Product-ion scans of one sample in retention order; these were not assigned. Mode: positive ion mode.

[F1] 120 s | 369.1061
M/Z,Rel. Int.
177.0238,999
144.9919,559
178.0273,141
149.0237,99
163.0061,96
116.9920,95
147.0080,88
145.9962,78
195.0589,25

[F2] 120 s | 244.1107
M/Z,Rel. Int.
214.0601,999
229.0850,715
244.1106,363
186.0623,193
215.0628,119
230.0896,113
163.0058,66
83.9964,50
149.0710,48
160.9795,40
187.0656,38
158.0636,38
124.9503,37
116.9914,32
144.9914,30
108.0009,30
200.0786,30
123.0034,29
168.0477,28
242.0941,27
142.9660,26
135.0075,26

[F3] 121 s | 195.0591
M/Z,Rel. Int.
138.0288,999
195.0595,290
110.0285,227
123.0027,130
83.0115,58
139.0318,54
108.9965,35

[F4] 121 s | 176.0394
M/Z,Rel. Int.
108.0011,999
133.0134,251
176.0394,244
148.0401,132
146.0239,117
120.0396,91
134.0204,88
109.0059,73
126.0145,70
79.9998,49
174.0595,49
80.9835,43
107.0292,30
147.0305,29
158.0257,28
88.9914,25
130.0267,23
132.0421,20
106.0220,20

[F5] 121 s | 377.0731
M/Z,Rel. Int.
195.0591,999
163.0057,407
377.0719,158
144.9925,119
196.0638,118
135.0050,107
164.0106,77
138.0289,74
375.1549,69
230.1149,63
95.9987,52
273.0080,49
375.1804,49
110.0265,45
176.0396,42
86.0476,41
98.0512,40
215.0253,37
254.9969,34
359.0668,33
221.0767,31
374.1418,31

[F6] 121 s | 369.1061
M/Z,Rel. Int.
177.0235,999
144.9919,557
147.0083,201
178.0264,125
116.9919,121
163.0056,103
149.0239,92
145.9956,66
195.0583,44
208.0720,38

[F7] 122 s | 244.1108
M/Z,Rel. Int.
214.0602,999
229.0853,787
244.1111,420
186.0616,253
215.0639,162
230.0881,95
163.0063,67
242.0941,60
187.0670,59
149.0718,57
158.0634,53
83.9942,52
177.0219,52
144.0442,49
120.0414,43
108.0022,43
144.9914,42
125.0074,40
160.0408,39
173.0510,39
124.9513,38
123.0034,36

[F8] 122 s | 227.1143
M/Z,Rel. Int.
227.1140,999
86.0115,580
114.0119,472
215.0687,442
136.0746,346
114.0508,334
179.0858,305
164.0737,295
121.0251,287
163.0025,273
120.0396,244
86.0483,241
153.1040,234
170.0374,230
190.0927,210
186.0628,196
154.0892,195
108.0036,159
67.9962,157
142.9675,154
131.0322,146
180.0710,139

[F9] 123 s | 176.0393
M/Z,Rel. Int.
108.0009,999
133.0138,259
176.0397,230
134.0220,132
146.0242,126
148.0398,126
120.0400,114
126.0148,106
80.9839,52
109.0062,49
132.0416,46
88.9903,44
174.0595,43
147.0316,43
79.9993,39
95.9979,35
144.0445,28
105.0254,26
107.0299,24
158.0259,22
117.0169,22
130.0260,22

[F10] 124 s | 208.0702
M/Z,Rel. Int.
147.0083,999
119.0086,651
91.0070,280
164.0740,177
148.0398,132
148.0112,103
206.0544,97
208.0684,88
134.0217,88
120.0114,78
138.0186,70
136.0387,67
146.0240,67
160.0436,66
150.0550,66
110.0177,61
149.0471,58
178.0550,52
164.0367,51
162.0580,49
150.0232,46
144.0441,44

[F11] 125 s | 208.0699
M/Z,Rel. Int.
147.0080,999
119.0083,662
91.0068,241
148.0115,107
164.0745,68
190.0569,66
206.0529,66
138.0167,64
146.0237,64
148.0392,57
162.0571,55
206.0893,53
120.0122,48
136.0369,44
208.0694,40
164.0369,39
134.0208,38
123.0269,37
150.0551,36
115.0133,32
122.0187,31
92.0102,30

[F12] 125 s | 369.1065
M/Z,Rel. Int.
147.0083,999
177.0236,395
144.9921,230
195.0590,125
208.0701,122
163.0054,102
148.0121,94
116.9917,61
178.0275,46
119.0075,44
149.0238,26
145.9960,22
190.0557,21

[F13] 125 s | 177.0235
M/Z,Rel. Int.
108.0010,999
134.0213,340
133.0143,312
120.0391,280
148.0400,240
146.0238,182
147.0311,168
80.9841,128
126.0143,107
149.0448,86
79.9994,85
109.0045,80
132.0403,76
88.9905,65
111.0123,65
118.0240,63
95.9981,62
175.0588,60
91.0076,57
143.9989,53
105.0255,52
135.0261,50

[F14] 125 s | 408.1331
M/Z,Rel. Int.
241.0540,999
195.0592,664
232.0481,659
320.0912,381
217.0434,179
204.0359,81
196.0632,69
138.0288,57
406.1773,53
287.0497,52
223.0424,51
210.0503,47
235.0555,41
166.0107,37
242.0571,33
406.1391,31
194.0516,30
273.0339,30
153.0083,25
213.0478,25
233.0526,23
251.0222,23

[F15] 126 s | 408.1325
M/Z,Rel. Int.
241.0544,999
232.0486,656
195.0594,508
320.0913,397
217.0443,220
204.0354,102
196.0619,69
210.0505,55
223.0434,54
242.0573,48
166.0134,47
287.0456,44
235.0568,41
269.0366,37
406.1417,34
406.1783,33
233.0519,32
194.0509,30
138.0296,30
243.0500,24
153.0073,24
175.0207,24

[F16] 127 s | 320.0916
M/Z,Rel. Int.
318.1185,999
195.0601,531
318.1497,522
241.0552,299
300.1061,228
318.0804,212
232.0486,184
304.1002,184
204.0368,146
302.1226,146
272.0728,142
138.0265,139
282.0956,132
302.0876,127
95.9984,126
272.1066,124
147.0087,115
152.0347,109
190.0572,105
258.0898,105
277.0523,104
218.0550,103

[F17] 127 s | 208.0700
M/Z,Rel. Int.
147.0084,999
119.0081,577
91.0068,238
206.0523,99
162.0578,90
148.0400,89
160.0423,77
146.0235,74
118.0234,60
164.0741,60
151.0274,55
148.0105,54
134.0239,53
206.0916,53
208.0693,53
138.0191,52
150.0568,49
136.0379,48
108.0018,48
164.0366,48
120.0112,42
190.0565,41

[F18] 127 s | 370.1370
M/Z,Rel. Int.
147.0082,999
208.0697,125
177.0234,104
148.0115,103
163.0055,92
195.0581,81
144.9919,64
119.0081,40
368.1319,20

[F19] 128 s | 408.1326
M/Z,Rel. Int.
241.0545,999
232.0487,685
320.0920,429
195.0592,407
217.0441,355
235.0570,106
204.0357,94
223.0429,63
196.0627,54
242.0557,52
210.0502,50
287.0479,45
166.0127,41
194.0515,40
269.0359,34
153.0075,34
321.0948,29
406.1394,29
138.0288,28
273.0327,25
233.0491,24
195.0309,24

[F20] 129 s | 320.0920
M/Z,Rel. Int.
318.1206,999
195.0590,573
320.0967,491
318.0815,257
232.0484,238
302.0833,233
95.9982,229
258.0923,208
166.0127,186
300.1064,184
175.0181,176
273.1063,153
304.0971,149
302.1199,149
241.0535,141
272.1124,137
244.0736,129
138.0281,114
80.9841,112
147.0087,108
274.0869,108
300.1396,108

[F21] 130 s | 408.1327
M/Z,Rel. Int.
241.0542,999
232.0485,657
320.0918,450
195.0589,435
217.0434,369
204.0353,112
235.0566,92
210.0506,70
223.0421,69
242.0558,50
287.0474,49
194.0521,48
196.0616,42
273.0316,40
175.0198,38
138.0290,36
166.0118,36
269.0353,36
233.0505,32
406.1726,28
153.0078,27
218.0487,26

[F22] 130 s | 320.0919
M/Z,Rel. Int.
318.1178,999
318.1517,731
195.0582,497
241.0550,364
318.0770,257
232.0475,243
300.1053,182
95.9984,178
260.0718,146
272.1062,138
138.0288,136
302.0856,128
153.0096,122
302.1218,121
301.1061,112
272.0759,105
194.0515,98
258.0954,93
274.0887,90
177.0408,88
225.1343,87
175.0207,85

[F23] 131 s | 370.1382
M/Z,Rel. Int.
147.0083,999
208.0700,122
148.0117,120
195.0588,112
177.0230,83
163.0051,77
144.9923,51
197.1000,29
119.0084,22
190.0568,22

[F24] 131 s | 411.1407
M/Z,Rel. Int.
195.0587,999
217.0440,981
241.0547,776
232.0485,479
204.0354,324
235.0571,218
287.0473,189
218.0478,179
175.0193,165
166.0129,164
329.0613,155
153.0075,154
194.0508,150
138.0286,136
98.9308,134
144.0006,124
311.0510,112
196.0620,110
273.0305,106
320.0906,97
269.0360,94
210.0503,85

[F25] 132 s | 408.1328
M/Z,Rel. Int.
241.0546,999
232.0487,655
195.0593,654
320.0917,411
217.0446,222
204.0358,105
196.0606,80
210.0504,71
287.0487,63
223.0432,58
235.0568,49
138.0285,45
406.1478,45
406.1754,43
194.0513,39
242.0570,39
233.0500,35
153.0080,33
321.0940,31
175.0195,31
269.0361,30
243.0525,29

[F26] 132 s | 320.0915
M/Z,Rel. Int.
318.1170,999
318.1527,603
195.0599,538
241.0541,297
300.1052,150
138.0255,147
232.0473,136
204.0349,113
276.1068,112
164.0390,111
204.0739,108
274.0871,106
260.0750,103
258.0953,100
225.1352,100
208.0707,93
304.1401,89
194.0526,88
302.1239,87
302.0845,86
202.0604,81
242.0597,81

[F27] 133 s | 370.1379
M/Z,Rel. Int.
147.0082,999
195.0590,393
177.0234,315
144.9918,191
163.0057,159
208.0700,133
148.0128,111
197.0997,99
368.1402,73
149.0237,44
147.0396,42
176.0401,41
194.0511,40
368.1051,40
223.0817,39
129.0262,37
135.0061,37
177.0708,37
86.0477,36
116.9937,36
119.0081,36
190.0576,34

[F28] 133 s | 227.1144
M/Z,Rel. Int.
149.0721,999
137.0697,899
191.0897,635
163.0895,627
136.0618,427
161.0745,349
148.0631,250
227.1138,213
215.0687,212
121.0342,210
165.0694,200
209.1008,170
134.0465,162
179.0895,154
150.0765,114
147.0549,112
79.9995,102
200.0430,95
180.0690,95
173.0758,93
146.0468,92
153.1060,88

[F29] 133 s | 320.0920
M/Z,Rel. Int.
318.1190,999
195.0570,634
300.1054,296
318.0834,262
95.9982,214
241.0524,204
232.0470,168
304.1021,166
206.0536,161
244.0739,160
258.0908,148
190.0557,141
225.1333,140
176.0451,139
187.0701,137
302.1195,123
160.0391,114
272.1094,112
230.0554,111
272.0734,105
275.1216,104
260.0726,103

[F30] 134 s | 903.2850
M/Z,Rel. Int.
195.0591,999
325.0568,170
163.0062,133
196.0613,112
517.1300,110
283.0419,92
343.0656,55
518.1336,34
326.0592,30
301.0528,29
217.0449,23
499.1211,23
233.0223,22
138.0289,21

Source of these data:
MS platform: impact HD
Extract: 50% methanol in water
Time: day 2
Material: ground coffee culture extract
Run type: medium control
Dataset: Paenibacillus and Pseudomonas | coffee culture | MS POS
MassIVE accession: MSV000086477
